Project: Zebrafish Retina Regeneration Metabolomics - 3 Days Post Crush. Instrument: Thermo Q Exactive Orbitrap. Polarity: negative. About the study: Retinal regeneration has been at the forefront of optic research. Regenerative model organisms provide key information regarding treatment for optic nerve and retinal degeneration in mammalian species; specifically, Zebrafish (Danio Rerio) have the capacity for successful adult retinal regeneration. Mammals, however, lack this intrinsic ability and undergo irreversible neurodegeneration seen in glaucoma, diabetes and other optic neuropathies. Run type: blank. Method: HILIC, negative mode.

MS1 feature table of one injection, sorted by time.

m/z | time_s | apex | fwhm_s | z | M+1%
139.003 | 488 | 2.6e4 | 14 | - | -
194.910 | 490 | 4.2e4 | 4 | - | -
172.105 | 490 | 3.2e4 | 70 | - | -
130.086 | 490 | 2.8e4 | 36 | - | -
153.030 | 490 | 2.8e4 | 22 | - | -
490.874 | 490 | 2.7e4 | 17 | - | -
119.932 | 490 | 2.6e4 | 10 | - | -
324.936 | 492 | 3.9e4 | 49 | - | -
159.893 | 492 | 3.4e4 | 10 | - | -
164.046 | 492 | 2.9e4 | 13 | - | -
263.940 | 492 | 2.4e4 | 9 | - | -
99.925 | 493 | 1.1e5 | 45 | - | -
135.019 | 493 | 3.7e4 | 17 | - | -
118.969 | 493 | 3.3e4 | 31 | - | -
410.828 | 493 | 3.3e4 | 19 | - | -
155.004 | 493 | 3.3e4 | 12 | - | -
194.910 | 494 | 3.9e4 | 7 | - | -
394.905 | 494 | 3.2e4 | 9 | - | -
234.914 | 494 | 2.7e4 | 22 | - | -
231.979 | 495 | 6.6e4 | 120 | - | -
130.095 | 495 | 3.1e4 | 42 | - | -
144.020 | 495 | 2.9e4 | 49 | - | -
399.981 | 495 | 2.6e4 | 15 | - | -
340.968 | 495 | 2.6e4 | 16 | - | -
330.893 | 495 | 2.5e4 | 6 | - | -
157.051 | 495 | 2.3e4 | 13 | - | -
132.953 | 496 | 5.6e4 | 42 | - | -
194.082 | 497 | 2.7e4 | 9 | - | -
172.954 | 498 | 3.7e4 | 6 | - | -
124.039 | 498 | 2.6e4 | 17 | - | -
135.019 | 499 | 3.0e4 | 7 | - | -
233.929 | 499 | 2.4e4 | 14 | - | -
192.955 | 500 | 2.9e4 | 13 | - | -
118.029 | 500 | 2.2e4 | 7 | - | -
260.976 | 501 | 4.0e4 | 27 | - | -
127.049 | 501 | 3.3e4 | 36 | - | -
125.024 | 501 | 3.1e4 | 21 | - | -
158.090 | 501 | 2.8e4 | 12 | - | -
294.950 | 501 | 2.6e4 | 13 | - | -
168.030 | 501 | 2.4e4 | 15 | - | -
146.053 | 502 | 3.8e4 | 34 | - | -
135.056 | 503 | 2.8e4 | 20 | - | -
173.004 | 503 | 2.3e4 | 8 | - | -
211.931 | 504 | 7.3e4 | 5 | - | -
416.877 | 504 | 3.1e4 | 10 | - | -
130.014 | 504 | 2.4e4 | 5 | - | -
236.918 | 504 | 2.2e4 | 12 | - | -
141.019 | 505 | 1.0e5 | 23 | - | -
237.953 | 505 | 6.3e4 | 75 | - | -
506.816 | 505 | 2.7e4 | 14 | - | -
135.019 | 506 | 3.6e4 | 21 | - | -
426.126 | 506 | 2.9e4 | 30 | - | -
178.963 | 506 | 2.8e4 | 28 | - | -
161.893 | 507 | 2.7e4 | 8 | - | -
332.851 | 509 | 3.6e4 | 17 | - | -
205.160 | 509 | 2.7e4 | 12 | - | -
164.046 | 509 | 2.7e4 | 12 | - | -
312.850 | 509 | 2.7e4 | 25 | - | -
88.039 | 509 | 2.5e4 | 8 | - | -
127.996 | 509 | 2.4e4 | 13 | - | -
211.931 | 510 | 8.2e4 | 9 | - | -
80.916 | 510 | 3.6e4 | 38 | - | -
233.983 | 512 | 2.8e4 | 18 | - | -
318.981 | 512 | 2.4e4 | 9 | - | -
513.839 | 512 | 2.4e4 | 15 | - | -
316.848 | 514 | 3.8e4 | 154 | - | -
269.213 | 514 | 3.2e4 | 20 | - | -
158.892 | 514 | 2.8e4 | 24 | - | -
212.929 | 515 | 5.3e4 | 137 | - | -
654.810 | 515 | 2.7e4 | 22 | - | -
316.925 | 515 | 2.7e4 | 55 | - | -
177.903 | 515 | 2.7e4 | 9 | - | -
213.150 | 516 | 3.6e4 | 75 | - | -
161.045 | 516 | 3.1e4 | 12 | - | -
124.039 | 516 | 2.4e4 | 25 | - | -
259.023 | 517 | 6.2e4 | 32 | - | -
158.090 | 517 | 2.9e4 | 20 | - | -
376.892 | 517 | 2.9e4 | 15 | - | -
314.896 | 517 | 2.4e4 | 8 | - | -
310.912 | 517 | 2.1e4 | 8 | - | -
211.931 | 518 | 6.6e4 | 5 | - | -
135.018 | 518 | 3.5e4 | 76 | - | -
221.082 | 518 | 2.6e4 | 8 | - | -
237.950 | 519 | 6.5e4 | 322 | - | -
160.892 | 519 | 5.5e4 | 196 | - | -
171.027 | 519 | 2.8e4 | 9 | - | -
418.914 | 519 | 2.2e4 | 4 | - | -
78.918 | 520 | 2.8e4 | 8 | - | -
113.035 | 520 | 2.3e4 | 6 | - | -
147.029 | 521 | 8.9e4 | 38 | - | -
127.049 | 521 | 3.7e4 | 12 | - | -
164.895 | 521 | 2.7e4 | 24 | - | -
232.920 | 521 | 2.2e4 | 5 | - | -
209.030 | 522 | 4.3e4 | 188 | - | -
318.980 | 522 | 2.9e4 | 7 | - | -
205.160 | 522 | 2.9e4 | 10 | - | -
134.024 | 522 | 2.4e4 | 10 | - | -
136.040 | 523 | 3.4e4 | 55 | - | -
109.999 | 523 | 2.6e4 | 19 | - | -
162.067 | 523 | 2.5e4 | 16 | - | -
94.004 | 524 | 7.3e4 | 292 | - | -
211.931 | 524 | 6.9e4 | 77 | - | -
173.004 | 524 | 2.4e4 | 10 | - | -
211.170 | 524 | 2.1e4 | 8 | - | -
176.895 | 524 | 2.1e4 | 9 | - | -
236.871 | 525 | 6.4e4 | 152 | - | -
212.910 | 525 | 5.2e4 | 131 | - | -
224.023 | 525 | 2.5e4 | 16 | - | -
155.046 | 525 | 2.4e4 | 12 | - | -
162.893 | 526 | 7.4e4 | 179 | - | -
191.092 | 526 | 3.5e4 | 262 | - | -
130.086 | 526 | 2.9e4 | 41 | - | -
208.098 | 526 | 2.5e4 | 27 | - | -
141.020 | 527 | 5.5e4 | 8 | - | -
150.067 | 528 | 5.7e4 | 374 | - | -
260.976 | 528 | 3.5e4 | 72 | - | -
474.909 | 528 | 2.6e4 | 10 | - | -
127.996 | 528 | 2.6e4 | 16 | - | -
164.046 | 528 | 2.3e4 | 13 | - | -
116.931 | 529 | 4.7e4 | 8 | - | -
176.950 | 529 | 2.4e4 | 4 | - | -
145.051 | 529 | 2.4e4 | 16 | - | -
324.936 | 529 | 2.4e4 | 17 | - | -
251.149 | 529 | 2.2e4 | 9 | - | -
234.959 | 529 | 2.0e4 | 10 | - | -
159.893 | 531 | 4.8e4 | 79 | - | -
117.045 | 531 | 3.0e4 | 34 | - | -
166.050 | 531 | 2.7e4 | 25 | - | -
158.892 | 532 | 2.9e4 | 133 | - | -
116.931 | 533 | 3.9e4 | 8 | - | -
197.903 | 533 | 3.7e4 | 21 | - | -
161.893 | 533 | 3.5e4 | 22 | - | -
426.844 | 533 | 3.2e4 | 19 | - | -
143.034 | 533 | 2.2e4 | 5 | - | -
387.027 | 535 | 2.7e4 | 21 | - | -
192.955 | 535 | 2.5e4 | 8 | - | -
300.913 | 535 | 2.4e4 | 7 | - | -
99.925 | 536 | 9.7e4 | 10 | - | -
314.932 | 536 | 4.7e4 | 5 | - | -
290.906 | 536 | 3.0e4 | 13 | - | -
78.918 | 536 | 2.7e4 | 10 | - | -
314.896 | 536 | 2.2e4 | 14 | - | -
158.035 | 536 | 2.1e4 | 15 | - | -
104.024 | 537 | 2.5e5 | 223 | - | -
195.051 | 537 | 3.5e4 | 154 | - | -
183.102 | 537 | 3.2e4 | 34 | - | -
171.027 | 537 | 2.8e4 | 8 | - | -
216.998 | 537 | 2.4e4 | 14 | - | -
176.895 | 538 | 2.5e4 | 26 | - | -
123.044 | 538 | 2.2e4 | 15 | - | -
80.916 | 539 | 3.1e4 | 101 | - | -
332.851 | 539 | 2.2e4 | 8 | - | -
194.910 | 540 | 3.2e4 | 6 | - | -
206.942 | 540 | 2.9e4 | 12 | - | -
174.992 | 540 | 2.5e4 | 17 | - | -
94.029 | 540 | 2.4e4 | 9 | - | -
168.030 | 540 | 2.4e4 | 6 | - | -
312.850 | 541 | 3.1e4 | 76 | - | -
360.972 | 541 | 2.3e4 | 8 | - | -
218.999 | 541 | 2.2e4 | 10 | - | -
119.932 | 541 | 2.1e4 | 5 | - | -
302.052 | 542 | 5.3e4 | 75 | - | -
474.909 | 542 | 2.9e4 | 8 | - | -
320.839 | 542 | 2.7e4 | 8 | - | -
654.810 | 542 | 2.6e4 | 12 | - | -
136.040 | 543 | 3.5e4 | 141 | - | -
300.913 | 543 | 2.6e4 | 7 | - | -
314.983 | 543 | 2.4e4 | 18 | - | -
233.103 | 544 | 7.8e4 | 21 | - | -
146.053 | 544 | 4.9e4 | 27 | - | -
116.982 | 544 | 2.5e4 | 16 | - | -
173.004 | 544 | 2.4e4 | 20 | - | -
211.170 | 544 | 2.2e4 | 7 | - | -
74.032 | 544 | 2.2e4 | 7 | - | -
132.953 | 545 | 5.5e4 | 17 | - | -
154.998 | 545 | 3.6e4 | 29 | - | -
321.066 | 545 | 3.1e4 | 66 | - | -
247.171 | 545 | 2.8e4 | 16 | - | -
103.003 | 546 | 2.8e4 | 35 | - | -
158.072 | 546 | 2.5e4 | 9 | - | -
330.893 | 546 | 2.3e4 | 13 | - | -
205.160 | 547 | 3.0e4 | 28 | - | -
254.949 | 548 | 7.5e4 | 27 | - | -
242.873 | 548 | 7.4e4 | 166 | - | -
283.029 | 548 | 5.4e4 | 47 | - | -
172.953 | 548 | 3.1e4 | 30 | - | -
98.043 | 548 | 2.9e4 | 28 | - | -
202.026 | 549 | 7.1e4 | 67 | - | -
187.009 | 550 | 3.0e4 | 65 | - | -
251.149 | 550 | 2.9e4 | 24 | - | -
174.040 | 550 | 2.9e4 | 6 | - | -
128.017 | 550 | 2.8e4 | 8 | - | -
164.046 | 550 | 2.2e4 | 7 | - | -
295.921 | 551 | 3.0e4 | 45 | - | -
143.034 | 551 | 2.4e4 | 31 | - | -
255.961 | 552 | 2.2e4 | 32 | - | -
134.046 | 552 | 2.2e4 | 17 | - | -
196.073 | 553 | 5.1e4 | 8 | - | -
311.957 | 553 | 2.4e4 | 13 | - | -
269.249 | 553 | 2.4e4 | 6 | - | -
156.894 | 554 | 4.7e4 | 191 | - | -
120.019 | 554 | 3.4e4 | 204 | - | -
166.050 | 554 | 3.1e4 | 50 | - | -
478.935 | 554 | 2.2e4 | 9 | - | -
221.082 | 554 | 2.2e4 | 20 | - | -
225.062 | 554 | 2.1e4 | 10 | - | -
453.904 | 555 | 4.0e4 | 113 | - | -
155.046 | 555 | 3.0e4 | 118 | - | -
459.046 | 555 | 2.7e4 | 5 | - | -
290.906 | 555 | 2.6e4 | 19 | - | -
474.909 | 555 | 2.4e4 | 17 | - | -
151.051 | 555 | 2.3e4 | 21 | - | -
99.925 | 557 | 9.9e4 | 59 | - | -
239.872 | 557 | 7.3e4 | 158 | - | -
147.029 | 557 | 6.6e4 | 16 | - | -
163.024 | 557 | 3.8e4 | 125 | - | -
136.862 | 557 | 3.3e4 | 36 | - | -
157.051 | 557 | 3.0e4 | 38 | - | -
109.999 | 557 | 2.9e4 | 29 | - | -
127.996 | 557 | 2.3e4 | 15 | - | -
192.955 | 558 | 2.2e4 | 8 | - | -
320.063 | 559 | 2.0e5 | 110 | - | -
342.045 | 559 | 8.6e4 | 74 | - | -
130.086 | 559 | 3.0e4 | 74 | - | -
116.930 | 560 | 8.2e4 | 7 | - | -
236.992 | 560 | 4.7e4 | 31 | - | -
116.931 | 560 | 4.6e4 | 18 | - | -
144.074 | 560 | 2.9e4 | 16 | - | -
183.102 | 560 | 2.2e4 | 8 | - | -
232.931 | 560 | 2.1e4 | 6 | - | -
139.003 | 560 | 2.0e4 | 14 | - | -
208.098 | 561 | 2.3e4 | 5 | - | -
172.961 | 564 | 3.0e4 | 40 | - | -
194.910 | 564 | 2.5e4 | 8 | - | -
163.076 | 564 | 2.3e4 | 6 | - | -
144.020 | 565 | 3.1e4 | 157 | - | -
161.893 | 565 | 3.0e4 | 27 | - | -
452.906 | 565 | 2.6e4 | 16 | - | -
145.051 | 565 | 2.6e4 | 8 | - | -
135.970 | 565 | 2.1e4 | 6 | - | -
338.989 | 566 | 7.4e4 | 116 | - | -
172.106 | 566 | 3.5e4 | 151 | - | -
155.004 | 566 | 2.6e4 | 8 | - | -
216.999 | 566 | 2.3e4 | 9 | - | -
418.914 | 566 | 2.2e4 | 14 | - | -
314.983 | 566 | 2.2e4 | 9 | - | -
149.035 | 566 | 2.1e4 | 7 | - | -
134.024 | 567 | 2.8e4 | 19 | - | -
217.008 | 567 | 2.3e4 | 18 | - | -
358.947 | 567 | 1.8e4 | 10 | - | -
417.323 | 568 | 2.8e4 | 16 | - | -
136.862 | 568 | 2.6e4 | 46 | - | -
387.027 | 568 | 2.4e4 | 22 | - | -
94.029 | 568 | 2.4e4 | 18 | - | -
132.953 | 569 | 5.0e4 | 22 | - | -
153.030 | 569 | 3.3e4 | 175 | - | -
164.046 | 569 | 2.0e4 | 8 | - | -
360.972 | 570 | 2.3e4 | 20 | - | -
429.838 | 571 | 2.6e4 | 16 | - | -
235.968 | 571 | 2.2e4 | 7 | - | -
160.943 | 571 | 2.1e4 | 9 | - | -
111.044 | 572 | 2.1e4 | 17 | - | -
168.030 | 574 | 2.4e4 | 31 | - | -
291.008 | 574 | 1.9e4 | 10 | - | -
132.953 | 575 | 5.0e4 | 38 | - | -
217.008 | 575 | 3.3e4 | 7 | - | -
234.982 | 575 | 2.6e4 | 67 | - | -
158.035 | 575 | 2.4e4 | 16 | - | -
334.874 | 575 | 2.4e4 | 9 | - | -
238.976 | 575 | 2.3e4 | 10 | - | -
127.003 | 575 | 2.2e4 | 10 | - | -
550.841 | 576 | 2.3e4 | 16 | - | -
211.170 | 576 | 2.3e4 | 13 | - | -
375.895 | 576 | 2.1e4 | 4 | - | -
294.914 | 576 | 2.1e4 | 13 | - | -
278.001 | 577 | 3.1e4 | 30 | - | -
302.964 | 577 | 2.4e4 | 21 | - | -
147.056 | 577 | 2.2e4 | 17 | - | -
208.098 | 577 | 2.2e4 | 17 | - | -
164.895 | 580 | 3.1e4 | 88 | - | -
240.970 | 581 | 1.3e5 | 86 | - | -
242.967 | 581 | 7.5e4 | 76 | - | -
400.978 | 581 | 3.2e4 | 13 | - | -
161.893 | 581 | 2.9e4 | 21 | - | -
194.082 | 581 | 2.4e4 | 18 | - | -
276.937 | 582 | 2.7e4 | 35 | - | -
221.082 | 582 | 2.5e4 | 15 | - | -
149.035 | 582 | 2.4e4 | 9 | - | -
387.027 | 582 | 2.3e4 | 7 | - | -
144.074 | 582 | 2.1e4 | 12 | - | -
275.888 | 582 | 2.0e4 | 7 | - | -
303.962 | 583 | 4.3e4 | 128 | - | -
229.930 | 583 | 4.2e4 | 180 | - | -
179.997 | 583 | 2.6e4 | 20 | - | -
139.039 | 583 | 2.0e4 | 15 | - | -
105.045 | 584 | 4.1e4 | 208 | - | -
104.024 | 585 | 2.3e5 | 14 | - | -
168.043 | 585 | 1.2e5 | 187 | - | -
85.003 | 585 | 8.3e4 | 331 | - | -
448.901 | 585 | 7.6e4 | 105 | - | -
187.134 | 585 | 2.2e4 | 7 | - | -
163.025 | 585 | 2.1e4 | 5 | - | -
160.937 | 586 | 5.3e4 | 23 | - | -
152.043 | 586 | 2.5e4 | 10 | - | -
123.044 | 586 | 1.9e4 | 9 | - | -
216.998 | 587 | 4.5e4 | 47 | - | -
235.968 | 587 | 2.6e4 | 32 | - | -
207.114 | 587 | 1.9e4 | 12 | - | -
158.072 | 588 | 2.2e4 | 12 | - | -
133.040 | 589 | 4.8e4 | 285 | - | -
330.948 | 589 | 3.3e4 | 36 | - | -
111.044 | 589 | 2.6e4 | 6 | - | -
270.927 | 590 | 4.2e4 | 75 | - | -
190.986 | 590 | 2.9e4 | 107 | - | -
366.994 | 590 | 2.7e4 | 16 | - | -
115.029 | 590 | 2.2e4 | 21 | - | -
138.030 | 590 | 2.0e4 | 6 | - | -
220.996 | 591 | 2.1e5 | 19 | - | -
393.964 | 591 | 1.5e5 | 20 | - | -
456.997 | 591 | 7.9e4 | 13 | - | -
284.991 | 591 | 6.5e4 | 31 | - | -
244.966 | 591 | 5.0e4 | 86 | - | -
135.019 | 591 | 4.0e4 | 101 | - | -
510.936 | 591 | 3.5e4 | 32 | - | -
539.000 | 591 | 2.5e4 | 7 | - | -
428.933 | 591 | 2.0e4 | 6 | - | -
104.024 | 592 | 2.4e5 | 13 | - | -
374.993 | 592 | 2.1e5 | 10 | 1 | 12
392.966 | 592 | 1.1e5 | 20 | - | -
394.961 | 592 | 4.2e4 | 25 | - | -
390.915 | 592 | 4.1e4 | 120 | - | -
412.897 | 592 | 3.6e4 | 85 | - | -
434.933 | 592 | 3.5e4 | 51 | - | -
136.015 | 592 | 3.1e4 | 25 | - | -
490.874 | 592 | 3.0e4 | 92 | - | -
276.941 | 592 | 2.9e4 | 22 | - | -
247.171 | 592 | 2.6e4 | 21 | - | -
474.969 | 592 | 2.4e4 | 9 | - | -
381.010 | 593 | 1.4e5 | 36 | - | -
511.934 | 593 | 5.8e4 | 44 | - | -
237.978 | 593 | 5.6e4 | 132 | - | -
216.999 | 593 | 5.6e4 | 15 | - | -
174.992 | 593 | 5.2e4 | 25 | - | -
408.871 | 593 | 3.5e4 | 115 | - | -
219.978 | 593 | 2.5e4 | 6 | - | -
166.993 | 593 | 2.4e4 | 19 | - | -
207.952 | 593 | 2.2e4 | 7 | - | -
243.084 | 593 | 2.2e4 | 20 | - | -
168.986 | 593 | 2.0e4 | 18 | - | -
352.930 | 594 | 8.3e4 | 60 | - | -
429.931 | 594 | 6.1e4 | 29 | - | -
447.887 | 594 | 3.2e4 | 17 | - | -
151.051 | 594 | 3.0e4 | 98 | - | -
330.893 | 594 | 3.0e4 | 45 | - | -
412.951 | 594 | 2.9e4 | 16 | - | -
122.043 | 594 | 2.2e4 | 6 | - | -
217.010 | 594 | 2.2e4 | 8 | - | -
208.098 | 594 | 2.2e4 | 6 | - | -
141.019 | 595 | 9.9e4 | 34 | - | -
90.009 | 595 | 5.1e4 | 182 | - | -
156.056 | 595 | 3.2e4 | 136 | - | -
192.958 | 595 | 2.9e4 | 20 | - | -
225.062 | 595 | 2.7e4 | 43 | - | -
74.032 | 595 | 2.3e4 | 16 | - | -
242.080 | 596 | 2.5e5 | 189 | - | -
141.019 | 596 | 8.2e4 | 8 | - | -
93.008 | 596 | 6.5e4 | 175 | - | -
140.011 | 596 | 6.3e4 | 186 | - | -
158.090 | 596 | 3.1e4 | 64 | - | -
238.976 | 596 | 3.0e4 | 61 | - | -
110.043 | 596 | 2.2e4 | 20 | - | -
83.024 | 597 | 1.2e5 | 291 | - | -
131.035 | 597 | 3.4e4 | 97 | - | -
163.003 | 598 | 1.9e4 | 10 | - | -
254.962 | 600 | 1.2e5 | 23 | - | -
127.996 | 600 | 3.3e4 | 102 | - | -
149.035 | 600 | 2.3e4 | 7 | - | -
291.008 | 600 | 2.2e4 | 18 | - | -
159.893 | 602 | 4.8e4 | 30 | - | -
135.029 | 603 | 4.7e4 | 269 | - | -
125.024 | 603 | 3.3e4 | 101 | - | -
221.182 | 603 | 3.0e4 | 162 | - | -
234.970 | 603 | 2.8e4 | 134 | - | -
211.170 | 603 | 2.5e4 | 23 | - | -
163.076 | 603 | 2.2e4 | 4 | - | -
413.930 | 603 | 2.2e4 | 6 | - | -
427.842 | 603 | 2.0e4 | 5 | - | -
210.939 | 604 | 3.0e4 | 75 | - | -
269.249 | 604 | 2.5e4 | 41 | - | -
96.975 | 604 | 2.4e4 | 31 | - | -
336.911 | 604 | 2.3e4 | 7 | - | -
235.979 | 605 | 2.4e5 | 220 | - | -
139.014 | 605 | 2.5e4 | 26 | - | -
480.986 | 605 | 2.4e4 | 8 | - | -
136.016 | 605 | 1.9e4 | 8 | - | -
134.035 | 606 | 8.9e4 | 174 | - | -
314.932 | 606 | 6.6e4 | 21 | - | -
159.067 | 606 | 3.5e4 | 107 | - | -
183.934 | 606 | 3.1e4 | 47 | - | -
94.029 | 606 | 2.6e4 | 53 | - | -
